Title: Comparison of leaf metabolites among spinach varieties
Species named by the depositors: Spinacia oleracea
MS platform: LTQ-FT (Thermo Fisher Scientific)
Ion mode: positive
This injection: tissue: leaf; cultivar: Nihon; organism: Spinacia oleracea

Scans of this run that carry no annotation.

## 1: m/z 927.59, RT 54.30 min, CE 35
mz = np.array([671.44,788.19,867.81,837.59,881.43,424.20])
intensity = np.array([100.0,95.8,55.4,51.4,20.5,12.2])

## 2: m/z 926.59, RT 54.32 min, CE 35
mz = np.array([724.47,868.28,786.87,778.58,360.26])
intensity = np.array([100.0,90.2,68.5,45.3,21.4])

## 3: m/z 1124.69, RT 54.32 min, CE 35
mz = np.array([1066.63,1066.03,1106.63,995.66,1106.00,1038.60,1096.57,864.63,1067.59,899.54,1062.61])
intensity = np.array([100.0,40.4,28.6,8.9,5.0,4.7,4.6,2.4,2.3,2.0,2.0])

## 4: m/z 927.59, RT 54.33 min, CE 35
mz = np.array([507.11,855.75,882.90,649.13,869.61,443.24,839.69])
intensity = np.array([100.0,93.7,58.2,48.6,36.2,32.8,30.8])

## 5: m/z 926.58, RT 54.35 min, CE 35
mz = np.array([881.00,604.81,714.40])
intensity = np.array([100.0,68.3,15.5])

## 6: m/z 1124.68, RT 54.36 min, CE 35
mz = np.array([1066.64,1065.72,1106.66,1105.74,995.60,1038.59,1096.68,994.71,864.46])
intensity = np.array([100.0,39.8,26.4,8.5,6.8,4.3,4.0,3.7,2.4])

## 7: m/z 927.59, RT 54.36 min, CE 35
mz = np.array([868.67,895.41,909.31,823.66,867.52,825.66,375.25,498.66])
intensity = np.array([100.0,69.8,63.0,39.8,38.8,38.8,29.7,28.7])

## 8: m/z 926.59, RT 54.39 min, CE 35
mz = np.array([903.49,640.52,554.99,880.65,585.61,762.34,895.99,642.69,849.38])
intensity = np.array([100.0,70.8,44.1,39.3,34.1,28.6,28.4,25.2,9.9])

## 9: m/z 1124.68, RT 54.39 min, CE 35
mz = np.array([1066.60,1106.62,1065.81,1038.56,995.75,1096.74,995.06])
intensity = np.array([100.0,27.0,12.8,5.1,4.4,3.5,2.9])

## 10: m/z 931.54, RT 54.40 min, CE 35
mz = np.array([653.27,681.32,769.39,491.27,519.36,405.14])
intensity = np.array([100.0,60.6,10.3,9.2,5.4,2.2])

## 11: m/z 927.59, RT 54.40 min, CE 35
mz = np.array([692.85,881.47,715.44,778.78,814.33,622.20,671.48])
intensity = np.array([100.0,96.2,47.7,38.5,33.3,23.1,19.4])

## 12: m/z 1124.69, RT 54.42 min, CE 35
mz = np.array([1066.61,1106.66,1065.79,995.64,1096.58,1105.95,1038.64,864.42])
intensity = np.array([100.0,24.0,18.4,6.7,3.9,3.4,3.3,2.2])

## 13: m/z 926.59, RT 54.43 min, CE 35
mz = np.array([647.12,868.04,800.61,648.42,629.50,630.12,681.27])
intensity = np.array([100.0,22.0,21.2,11.9,11.8,8.7,6.3])

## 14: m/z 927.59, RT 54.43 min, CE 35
mz = np.array([647.27,649.67,746.56,595.36,661.10,687.50,675.05,631.30,642.61,586.31,613.18,812.05])
intensity = np.array([100.0,96.7,81.9,66.5,64.7,52.9,52.8,31.6,26.4,17.8,17.6,16.2])

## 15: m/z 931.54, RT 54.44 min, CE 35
mz = np.array([653.33,681.29,769.44,491.30,519.29,405.14,347.22])
intensity = np.array([100.0,64.6,10.0,7.3,5.1,2.7,2.0])

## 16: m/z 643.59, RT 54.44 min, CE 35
mz = np.array([625.30,431.29,478.21,626.20,432.07,429.25,450.00,475.83,612.06,615.10,520.19,430.59,521.42,482.95,396.72,349.04,526.97,614.41,532.35,607.38,517.79,587.50,195.22,628.60,599.31,466.29,381.33,551.33])
intensity = np.array([100.0,32.8,25.3,21.0,18.8,16.5,16.2,15.6,11.9,11.6,9.6,8.7,8.6,8.0,7.7,7.4,7.3,6.8,6.5,6.5,6.4,6.4,5.1,4.9,4.9,4.3,4.3,3.6])

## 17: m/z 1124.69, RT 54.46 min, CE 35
mz = np.array([1066.64,1106.62,1065.93,995.62,1096.64,1038.63,994.86,864.46])
intensity = np.array([100.0,25.9,17.5,5.6,4.2,3.9,3.0,2.6])

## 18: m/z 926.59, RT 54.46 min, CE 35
mz = np.array([699.78,826.88,585.11,908.89,894.46,630.95,880.11,718.55,712.40,499.49])
intensity = np.array([100.0,81.5,80.4,60.5,54.2,53.3,50.7,46.8,22.3,22.2])

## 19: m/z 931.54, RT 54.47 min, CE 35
mz = np.array([653.28,681.31,769.42,491.29,519.30,405.28,347.14])
intensity = np.array([100.0,66.7,10.8,8.2,5.1,4.4,2.3])

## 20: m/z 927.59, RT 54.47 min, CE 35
mz = np.array([756.61,374.05,561.64,865.80,895.62,862.71,716.27,814.49,910.72,715.49,610.99,755.79,927.72,594.67,839.86,502.80])
intensity = np.array([100.0,77.5,76.3,76.3,73.0,71.7,69.4,45.2,39.6,39.6,34.9,33.5,28.3,19.8,18.4,11.3])

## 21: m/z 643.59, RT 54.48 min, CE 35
mz = np.array([625.18,431.23,477.99,599.14,626.37,438.63,597.51,532.62,247.43,585.98,371.77,474.22,335.47,599.93,412.87,266.11,357.36,432.06,400.33,195.51,450.33,607.27,614.35,611.22,555.22,516.98,349.17,584.38])
intensity = np.array([100.0,51.9,26.5,23.1,18.3,8.3,7.9,7.8,7.7,7.3,7.1,6.7,6.4,6.2,5.9,5.4,5.3,4.9,4.8,4.7,4.6,4.5,4.2,4.2,4.1,4.0,3.9,3.9])

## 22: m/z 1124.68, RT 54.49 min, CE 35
mz = np.array([1066.50,1106.71,995.50,1096.53,1038.65,864.60])
intensity = np.array([100.0,25.7,5.2,3.8,3.7,2.0])

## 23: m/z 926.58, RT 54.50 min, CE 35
mz = np.array([550.01,908.39,585.39,750.22,616.41,890.53,909.20,752.59,904.42,319.05,668.92,650.86,630.29,903.13])
intensity = np.array([100.0,63.3,56.6,55.3,43.7,43.5,34.4,30.5,28.8,25.3,22.5,18.2,17.1,14.0])

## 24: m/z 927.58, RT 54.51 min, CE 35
mz = np.array([645.48,777.79,909.42,617.39,497.50,655.35,657.66,791.16,574.52])
intensity = np.array([100.0,98.6,89.9,67.1,50.2,28.8,27.2,24.0,14.4])

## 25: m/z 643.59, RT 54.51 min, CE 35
mz = np.array([625.32,431.34,599.26,478.12,474.56,445.11,520.26,626.32,615.23,616.15,262.54,432.17,537.96,586.20,313.43,532.26,486.60,450.27,397.27,413.25,530.36,533.54,340.06,381.40,619.98,225.30,448.17])
intensity = np.array([100.0,40.8,13.3,11.4,10.7,8.2,7.8,7.6,6.5,6.5,6.2,5.8,4.7,4.6,4.6,4.2,4.1,4.0,3.4,3.2,3.1,2.8,2.7,2.7,2.2,2.2,2.1])

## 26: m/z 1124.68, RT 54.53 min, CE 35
mz = np.array([1066.59,1106.51,1065.76,995.54,1038.65,1096.61])
intensity = np.array([100.0,29.6,21.7,7.8,4.2,3.1])

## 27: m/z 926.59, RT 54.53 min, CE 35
mz = np.array([569.63,648.20,880.90,629.34,904.70])
intensity = np.array([100.0,50.0,47.8,26.2,14.5])

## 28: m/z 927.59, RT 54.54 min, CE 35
mz = np.array([771.41,867.49,701.38,339.32,714.38,327.11,633.49,649.62,757.72,853.44,909.60])
intensity = np.array([100.0,70.8,49.5,41.1,38.7,29.2,16.3,14.0,12.3,12.2,12.2])

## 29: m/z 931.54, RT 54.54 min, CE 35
mz = np.array([653.35,681.29,769.59,491.27,519.33,405.16])
intensity = np.array([100.0,64.9,10.4,9.7,5.6,2.9])

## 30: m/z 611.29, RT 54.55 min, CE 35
mz = np.array([450.27,449.28,399.20,398.18,579.33,397.21,448.27,195.17,438.19,366.23,437.22,367.33,593.15,369.14,196.20,370.09,594.20,365.20,236.22,368.16,436.32,237.22,174.32,567.41,337.31,577.98,435.17,197.08])
intensity = np.array([100.0,85.1,78.8,56.1,42.0,30.9,26.3,17.3,9.7,8.6,8.3,7.9,7.7,7.7,7.1,6.6,5.7,5.7,5.7,5.6,4.6,4.5,4.5,4.4,3.8,3.4,3.2,3.0])

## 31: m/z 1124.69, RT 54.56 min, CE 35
mz = np.array([1066.51,1106.61,995.62,1096.63,1038.57])
intensity = np.array([100.0,24.6,6.1,4.0,4.0])

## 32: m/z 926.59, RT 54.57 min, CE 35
mz = np.array([786.48,613.53,684.97,647.59,827.63,585.61,822.53])
intensity = np.array([100.0,46.9,38.6,31.4,31.1,14.9,11.6])

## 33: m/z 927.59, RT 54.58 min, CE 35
mz = np.array([881.85,807.37,292.30,889.80,572.59,839.72,791.47,492.24])
intensity = np.array([100.0,69.7,68.5,53.2,51.1,37.5,20.5,19.6])

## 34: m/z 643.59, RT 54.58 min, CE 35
mz = np.array([625.25,431.15,478.05,432.21,626.35,450.38,520.15,591.14,627.30,390.19,335.40,433.47,564.34,585.40,445.36,530.06,286.37,610.83,474.49,599.13,615.37,399.36,515.40,397.99,413.17,579.59,374.99,307.15])
intensity = np.array([100.0,50.0,32.2,21.7,20.9,19.5,18.7,17.2,16.5,12.5,12.2,11.9,11.7,10.8,10.0,9.8,9.4,8.7,8.4,7.9,7.4,6.0,5.9,5.8,5.1,4.7,4.4,4.3])

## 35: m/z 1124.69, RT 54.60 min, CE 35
mz = np.array([1066.66,1065.81,1106.62,1105.66,995.63,994.62,1038.63,1096.61,1095.63,1037.67,864.55,1062.74])
intensity = np.array([100.0,85.6,29.3,14.9,8.2,5.2,4.7,3.9,2.5,2.5,2.4,2.0])

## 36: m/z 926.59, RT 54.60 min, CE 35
mz = np.array([608.20,881.94,909.51,584.26,613.11,683.72,630.63,679.39,813.67,882.61,699.94,800.45,597.27,780.77])
intensity = np.array([100.0,91.6,80.7,76.3,66.7,52.4,45.9,45.6,44.3,40.7,33.1,29.9,24.5,18.0])

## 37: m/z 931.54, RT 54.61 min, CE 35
mz = np.array([653.29,681.27,769.39,491.26,519.25,405.22,682.22])
intensity = np.array([100.0,68.5,11.9,8.8,6.4,2.9,2.0])

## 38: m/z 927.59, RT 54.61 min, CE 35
mz = np.array([648.22,798.46,693.22,909.72,343.04,628.21,741.83,907.76,807.98,761.54,284.98,899.28,718.83,785.32])
intensity = np.array([100.0,81.9,74.9,48.0,47.4,42.7,33.7,30.2,30.0,24.4,21.2,18.3,13.2,10.2])

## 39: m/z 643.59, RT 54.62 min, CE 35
mz = np.array([625.26,431.34,599.24,626.44,520.16,490.22,530.51,437.33,611.16,515.48,430.06,478.23,597.53,398.19,448.46,486.57,450.51,340.23,615.40,627.96,312.46,307.03,266.30,629.49,284.26,252.27,608.22,399.90])
intensity = np.array([100.0,20.1,16.1,16.0,11.2,7.6,6.9,6.2,6.1,5.7,5.4,5.2,5.2,4.9,4.9,4.4,3.7,3.3,3.3,3.0,3.0,3.0,2.9,2.8,2.8,2.7,2.7,2.6])

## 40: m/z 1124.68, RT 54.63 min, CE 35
mz = np.array([1066.66,1106.65,1065.94,995.61,1038.59,1096.78,1062.67])
intensity = np.array([100.0,27.0,16.7,6.8,6.0,4.3,2.5])

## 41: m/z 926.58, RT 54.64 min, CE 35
mz = np.array([797.43,349.36,589.22,553.34,571.11,583.42,638.93,815.23,848.47,855.32,798.08,908.26,822.91])
intensity = np.array([100.0,97.5,81.3,77.1,68.7,60.5,60.1,46.3,45.6,43.9,24.2,23.9,21.8])

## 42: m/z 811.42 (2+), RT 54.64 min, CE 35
mz = np.array([736.75,680.24,737.50,788.49,1165.53,722.83,793.72,519.34,666.17,533.31,681.03,1222.49,1164.51,1066.46,1166.57,727.81,1223.58,1065.48,666.94,802.09,995.46,794.44,1067.49,1221.58,308.24,671.65,1359.58,994.32])
intensity = np.array([100.0,50.8,29.2,23.5,18.5,17.4,13.7,13.5,12.7,11.2,10.9,9.4,8.8,6.6,6.1,6.1,4.4,4.3,4.0,3.6,3.4,3.4,3.1,3.0,2.8,2.7,2.6,2.4])

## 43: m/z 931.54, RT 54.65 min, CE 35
mz = np.array([653.32,681.33,769.48,491.23,519.34,405.17,347.11])
intensity = np.array([100.0,72.7,11.5,6.5,5.4,3.0,2.5])

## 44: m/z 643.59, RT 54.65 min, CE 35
mz = np.array([625.16,431.17,520.16,478.14,399.49,599.23,413.28,514.48,611.24,432.31,612.22,626.71,307.19,568.87,593.09,455.32,567.30,538.57,628.43,348.89,363.41,274.97,316.13,609.82,445.32,517.21,627.39,267.35])
intensity = np.array([100.0,43.4,25.4,21.5,18.1,16.7,15.0,11.3,10.8,10.2,10.1,8.9,8.6,5.8,5.7,5.5,5.3,5.2,5.2,5.1,4.9,4.6,4.6,4.5,4.3,4.3,4.0,3.8])

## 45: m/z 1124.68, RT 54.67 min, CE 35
mz = np.array([1066.59,1065.72,1106.67,1105.93,995.57,1038.60,1096.56,864.57])
intensity = np.array([100.0,28.6,23.7,8.0,7.2,4.2,3.9,2.4])

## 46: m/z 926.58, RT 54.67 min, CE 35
mz = np.array([908.59,671.72,880.61,869.75,571.22,807.56,715.45,830.21,893.80,640.23,859.75,500.38,630.16,845.62,602.23])
intensity = np.array([100.0,60.7,46.6,35.5,35.3,32.8,32.5,32.1,30.7,20.0,14.5,12.3,11.8,11.0,11.0])

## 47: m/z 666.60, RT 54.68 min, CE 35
mz = np.array([501.25,500.58,656.62,502.07,617.42,649.30,520.08,580.31,335.10,562.24,398.12,521.69,598.29,380.08,344.80,563.26,455.39,325.37,332.16,622.28,224.50,553.37,368.73,454.19,478.38,631.39,608.46,601.68])
intensity = np.array([100.0,95.5,47.4,46.8,41.6,40.1,33.0,32.8,28.5,27.9,27.6,27.0,24.5,22.4,22.2,22.1,21.5,15.7,15.4,15.3,15.2,15.2,13.8,13.7,13.3,13.1,11.8,11.2])

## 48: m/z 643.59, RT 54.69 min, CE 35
mz = np.array([625.37,431.27,626.32,599.36,486.66,627.20,478.45,615.44,430.40,520.06,449.03,446.05,413.31,466.44,387.69,402.68,579.32,225.21,598.34,395.06,607.15,274.24,581.15,354.64,231.15,505.07,594.53,405.29])
intensity = np.array([100.0,34.6,20.3,16.0,14.9,10.3,8.2,7.5,7.0,6.5,5.4,5.3,5.1,5.1,4.9,4.7,4.4,4.3,3.8,3.5,3.1,2.5,2.5,2.3,2.2,2.2,2.1,2.0])

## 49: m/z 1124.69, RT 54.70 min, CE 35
mz = np.array([1066.56,1106.62,995.56,1096.63,1038.63,899.39])
intensity = np.array([100.0,26.7,7.1,3.5,2.7,2.0])

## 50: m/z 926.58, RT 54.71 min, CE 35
mz = np.array([730.49,627.88,626.34,880.39,898.70,745.74,910.64,926.62,647.52,572.64,808.60])
intensity = np.array([100.0,92.6,91.5,86.6,78.3,72.6,49.7,47.7,38.0,35.1,16.6])

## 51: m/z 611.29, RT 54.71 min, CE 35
mz = np.array([450.23,399.26,449.24,398.24,579.38,397.24,448.21,195.15,438.16,437.16,367.24,366.18,578.52,196.16,370.24,369.23,436.20,368.19,237.16,236.32,593.31,365.27,197.19,562.39,594.13,435.13,238.26,192.25])
intensity = np.array([100.0,81.0,74.1,56.9,36.8,35.1,26.9,16.4,11.4,9.4,9.2,8.5,8.1,8.0,7.6,7.1,6.9,6.2,6.1,5.5,4.5,4.5,4.5,3.3,3.2,2.7,2.7,2.6])
